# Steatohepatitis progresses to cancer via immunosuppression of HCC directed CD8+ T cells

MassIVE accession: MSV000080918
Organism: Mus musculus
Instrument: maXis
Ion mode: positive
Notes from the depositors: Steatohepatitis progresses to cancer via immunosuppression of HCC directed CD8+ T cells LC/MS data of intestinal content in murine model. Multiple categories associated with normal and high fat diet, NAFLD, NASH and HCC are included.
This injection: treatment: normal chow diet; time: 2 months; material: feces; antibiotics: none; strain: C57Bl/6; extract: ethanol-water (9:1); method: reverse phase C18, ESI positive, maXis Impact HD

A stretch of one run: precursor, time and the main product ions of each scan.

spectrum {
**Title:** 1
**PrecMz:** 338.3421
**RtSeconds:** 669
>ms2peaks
88.1126 / 107
93.0718 / 107
123.0886 / 74
170.1558 / 84
178.1678 / 70
183.1009 / 80
184.1611 / 70
189.0112 / 94
213.1831 / 77
213.9364 / 100
218.8725 / 97
230.1157 / 77
238.2206 / 90
240.2286 / 144
292.1933 / 87
336.2372 / 97
336.3162 / 124
338.3463 / 1000
}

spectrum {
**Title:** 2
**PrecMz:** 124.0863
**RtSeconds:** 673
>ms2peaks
123.0518 / 27
123.0913 / 240
124.0393 / 581
124.0860 / 1000
}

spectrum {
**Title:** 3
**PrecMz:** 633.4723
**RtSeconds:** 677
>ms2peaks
93.0699 / 50
179.1500 / 64
330.2514 / 62
335.2178 / 88
336.3198 / 64
369.2939 / 50
493.4226 / 64
559.2880 / 56
560.2573 / 53
621.4673 / 50
630.2641 / 72
630.4018 / 158
630.4453 / 123
631.2518 / 59
631.4155 / 143
631.4577 / 201
631.5254 / 228
633.4717 / 1000
}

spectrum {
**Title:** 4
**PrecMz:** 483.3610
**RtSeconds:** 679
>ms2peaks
116.0377 / 66
161.1362 / 57
163.1423 / 54
173.1281 / 120
183.0931 / 57
188.1510 / 57
219.0545 / 59
266.2826 / 92
307.2394 / 106
313.2620 / 64
324.2751 / 216
326.2668 / 66
332.0851 / 57
437.3495 / 56
480.5482 / 94
481.3580 / 459
481.4185 / 143
483.3609 / 1000
}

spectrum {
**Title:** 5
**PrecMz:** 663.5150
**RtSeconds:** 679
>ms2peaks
349.2649 / 76
367.3184 / 59
379.1899 / 57
383.1357 / 65
384.1379 / 73
416.6879 / 72
495.2623 / 246
496.2703 / 116
551.3190 / 130
552.3350 / 98
607.3492 / 59
607.3925 / 144
608.3907 / 84
660.4858 / 198
660.5564 / 125
661.1687 / 59
661.4992 / 1000
663.5212 / 769
}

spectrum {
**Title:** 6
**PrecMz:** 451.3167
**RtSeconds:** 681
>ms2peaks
85.1033 / 98
97.1030 / 76
136.0790 / 73
155.0081 / 1000
165.0907 / 73
166.0939 / 78
170.1151 / 81
183.0390 / 954
216.1243 / 81
230.1985 / 81
360.0178 / 78
390.2153 / 98
431.3979 / 108
448.2707 / 230
448.3057 / 147
449.2270 / 105
449.3026 / 223
449.3658 / 83
}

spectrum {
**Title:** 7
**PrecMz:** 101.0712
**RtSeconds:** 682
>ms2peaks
98.0074 / 54
101.0718 / 1000
}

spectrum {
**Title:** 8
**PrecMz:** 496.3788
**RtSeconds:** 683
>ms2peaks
83.0886 / 46
137.0899 / 50
184.1085 / 52
187.0982 / 69
188.1012 / 70
218.1566 / 66
255.1570 / 84
279.2333 / 68
357.2241 / 65
363.3059 / 48
372.2522 / 143
382.2409 / 66
449.2370 / 48
452.3102 / 101
467.2853 / 62
480.3457 / 122
494.5716 / 147
496.3763 / 1000
}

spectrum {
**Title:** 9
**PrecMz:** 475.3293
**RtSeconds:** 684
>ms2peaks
86.0977 / 36
137.0592 / 27
160.1153 / 21
200.1074 / 24
202.1172 / 26
215.1354 / 53
216.1340 / 30
228.1388 / 86
230.1556 / 26
242.1576 / 49
243.1389 / 20
243.1620 / 64
258.1842 / 1000
259.1848 / 169
260.1895 / 22
472.3484 / 21
473.2987 / 220
475.3307 / 54
}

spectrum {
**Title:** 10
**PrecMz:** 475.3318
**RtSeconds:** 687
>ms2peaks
85.9722 / 23
133.0093 / 23
174.0896 / 34
197.1170 / 22
202.1193 / 32
205.0294 / 33
214.1228 / 56
215.1239 / 62
216.1386 / 23
228.1369 / 55
242.1519 / 27
243.1603 / 82
258.1833 / 1000
259.1866 / 178
473.3016 / 195
}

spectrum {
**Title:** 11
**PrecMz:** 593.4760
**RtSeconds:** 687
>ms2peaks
111.0846 / 25
119.0835 / 21
121.1012 / 47
145.1004 / 26
295.2271 / 47
321.2411 / 40
322.2439 / 30
336.3082 / 22
337.2313 / 38
356.0794 / 23
448.4217 / 23
523.4619 / 25
573.5096 / 24
577.4918 / 46
590.4694 / 62
590.5392 / 36
591.4767 / 42
593.4775 / 1000
}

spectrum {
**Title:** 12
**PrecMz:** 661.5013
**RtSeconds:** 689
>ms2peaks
324.0443 / 19
337.2321 / 19
364.3454 / 18
383.1385 / 29
439.2024 / 59
461.0403 / 19
495.2744 / 57
523.4713 / 16
551.3265 / 50
552.3248 / 24
607.3893 / 40
620.4286 / 17
658.4808 / 28
658.5445 / 65
659.3944 / 17
659.4460 / 46
659.4865 / 115
661.5018 / 1000
}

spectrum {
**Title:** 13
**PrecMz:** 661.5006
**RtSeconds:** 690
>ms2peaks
147.1203 / 10
161.1289 / 10
211.1486 / 8
327.0810 / 12
383.1370 / 13
384.1374 / 8
439.1955 / 14
495.2664 / 28
496.2545 / 10
548.7327 / 8
551.3256 / 12
552.3455 / 10
607.3981 / 15
658.4128 / 7
658.4662 / 15
658.5513 / 31
659.4845 / 40
661.5027 / 1000
}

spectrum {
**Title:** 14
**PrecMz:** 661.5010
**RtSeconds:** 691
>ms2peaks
299.2437 / 6
327.0771 / 6
383.1417 / 13
439.2014 / 10
495.2672 / 13
516.0003 / 6
551.3261 / 13
552.3370 / 5
607.3913 / 12
658.4680 / 9
658.5525 / 18
659.4194 / 7
659.4904 / 26
659.5602 / 11
661.4998 / 1000
}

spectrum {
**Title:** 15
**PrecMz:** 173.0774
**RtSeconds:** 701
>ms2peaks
126.9695 / 75
130.0626 / 213
133.9329 / 142
134.1048 / 95
142.0637 / 83
156.0798 / 103
173.0775 / 1000
}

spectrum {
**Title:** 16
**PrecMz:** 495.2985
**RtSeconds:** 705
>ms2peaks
101.0686 / 14
121.1002 / 16
127.9812 / 13
154.9980 / 16
181.9740 / 18
184.0760 / 19
191.1792 / 18
230.1632 / 17
247.0564 / 15
260.2333 / 14
271.2452 / 16
275.9059 / 17
414.2156 / 14
426.3041 / 17
453.3288 / 13
492.3589 / 21
493.3651 / 22
495.3007 / 1000
}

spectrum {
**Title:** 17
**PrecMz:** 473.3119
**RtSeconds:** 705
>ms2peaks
216.1381 / 178
249.0633 / 81
256.1732 / 85
257.1774 / 42
268.2970 / 57
305.1276 / 80
326.2935 / 46
361.1857 / 161
374.7322 / 40
415.2430 / 45
417.2204 / 45
417.2534 / 213
418.2582 / 102
441.7227 / 40
456.2660 / 47
460.3007 / 42
471.3580 / 406
473.3158 / 1000
}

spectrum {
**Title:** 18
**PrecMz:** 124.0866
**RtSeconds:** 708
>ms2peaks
115.9692 / 13
124.0864 / 1000
}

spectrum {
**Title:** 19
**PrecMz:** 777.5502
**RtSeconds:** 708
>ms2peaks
110.1039 / 22
115.0860 / 23
184.0707 / 152
185.0743 / 31
216.1252 / 28
219.1748 / 23
315.2073 / 23
365.2620 / 96
391.2768 / 70
392.2840 / 30
412.1683 / 23
435.2690 / 148
436.2660 / 21
437.2702 / 29
628.7380 / 25
774.5239 / 23
775.5621 / 31
777.5490 / 1000
}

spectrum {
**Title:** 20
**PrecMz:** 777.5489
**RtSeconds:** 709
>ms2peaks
147.1166 / 30
183.1187 / 36
184.0724 / 237
201.0895 / 49
205.1183 / 43
325.2833 / 31
349.2619 / 29
365.2673 / 202
366.2667 / 95
383.2141 / 28
390.2941 / 33
391.2834 / 114
424.9537 / 34
435.2761 / 104
436.2865 / 38
542.3341 / 28
775.5593 / 33
777.5488 / 1000
}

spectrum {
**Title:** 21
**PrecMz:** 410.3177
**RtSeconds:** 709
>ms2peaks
109.1028 / 48
121.0967 / 49
135.0819 / 54
135.1182 / 47
149.1302 / 38
150.0694 / 76
151.0743 / 308
152.0886 / 55
175.1434 / 37
189.0886 / 171
191.1084 / 125
203.1061 / 55
218.1262 / 41
284.1814 / 37
285.1858 / 44
351.1938 / 38
408.3029 / 53
410.3209 / 1000
}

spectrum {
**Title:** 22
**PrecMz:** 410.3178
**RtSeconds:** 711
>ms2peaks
93.0748 / 130
113.9216 / 147
124.1210 / 143
132.0937 / 165
150.0681 / 130
151.0755 / 888
152.0771 / 201
162.1001 / 116
163.0767 / 254
184.8836 / 116
189.0926 / 353
191.1073 / 308
202.1264 / 183
248.9008 / 138
259.1158 / 183
310.0508 / 147
367.2005 / 156
410.3188 / 1000
}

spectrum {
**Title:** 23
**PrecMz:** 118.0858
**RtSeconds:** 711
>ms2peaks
116.9728 / 49
117.1018 / 37
117.9588 / 146
118.0632 / 47
118.0855 / 1000
}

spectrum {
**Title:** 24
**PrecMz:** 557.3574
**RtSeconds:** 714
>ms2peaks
267.1333 / 43
297.1100 / 69
300.2904 / 49
324.1654 / 51
377.1684 / 94
419.2156 / 139
420.2240 / 158
421.2254 / 100
422.2660 / 45
433.2285 / 54
489.2968 / 46
535.3339 / 41
539.3394 / 48
540.3696 / 62
554.5473 / 112
555.3812 / 79
555.4277 / 49
557.3587 / 1000
}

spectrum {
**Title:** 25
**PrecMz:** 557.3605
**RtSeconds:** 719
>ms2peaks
83.0873 / 96
207.0333 / 146
277.1685 / 101
351.1587 / 93
357.9445 / 112
419.2186 / 199
450.0543 / 90
450.9124 / 104
489.2739 / 90
540.3588 / 244
541.4560 / 87
542.3761 / 93
554.3787 / 138
554.5458 / 183
555.4278 / 149
555.4780 / 132
555.5260 / 149
557.3547 / 1000
}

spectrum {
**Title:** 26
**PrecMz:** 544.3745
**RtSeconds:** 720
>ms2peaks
81.0701 / 34
145.0866 / 21
147.9501 / 27
165.0881 / 31
173.0790 / 60
186.0923 / 31
201.1122 / 445
216.1369 / 1000
217.1415 / 138
219.1749 / 37
234.1431 / 22
301.2914 / 25
523.4141 / 25
529.5045 / 24
541.4158 / 33
541.5480 / 22
542.4290 / 25
544.3795 / 79
}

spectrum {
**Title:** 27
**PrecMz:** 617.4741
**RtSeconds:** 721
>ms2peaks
133.1022 / 33
137.0650 / 19
318.2450 / 21
319.2226 / 39
321.2426 / 32
334.2415 / 69
335.2269 / 39
347.2508 / 25
352.2274 / 23
402.3453 / 22
446.7298 / 20
600.4755 / 24
600.5190 / 22
614.5012 / 86
615.4633 / 119
615.5086 / 119
615.6082 / 34
617.4747 / 1000
}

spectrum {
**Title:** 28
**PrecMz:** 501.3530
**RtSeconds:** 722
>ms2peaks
188.0710 / 67
189.1300 / 79
201.1154 / 64
210.0231 / 62
226.1033 / 62
244.9281 / 64
257.0973 / 62
271.8112 / 69
272.9881 / 72
339.2761 / 69
368.1987 / 86
374.2628 / 69
375.2789 / 175
376.3008 / 116
466.2419 / 79
499.3519 / 193
499.5680 / 94
501.3549 / 1000
}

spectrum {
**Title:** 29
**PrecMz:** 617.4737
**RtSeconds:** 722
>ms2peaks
126.9067 / 51
223.1262 / 51
252.2678 / 51
285.1902 / 48
319.2237 / 92
320.2169 / 49
321.2411 / 93
333.2291 / 54
334.2382 / 139
335.2244 / 86
347.2532 / 66
352.2456 / 65
600.4649 / 83
601.4625 / 59
614.5480 / 146
615.4673 / 304
615.5346 / 183
617.4777 / 1000
}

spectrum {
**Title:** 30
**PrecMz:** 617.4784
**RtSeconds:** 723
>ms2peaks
115.0556 / 54
133.1028 / 73
149.0962 / 78
173.9713 / 53
244.0284 / 46
307.2628 / 54
316.2277 / 45
321.2374 / 89
334.2415 / 95
347.2547 / 95
348.2540 / 67
600.4762 / 58
601.4844 / 75
614.4713 / 57
614.5249 / 118
615.4493 / 146
615.4945 / 143
617.4751 / 1000
}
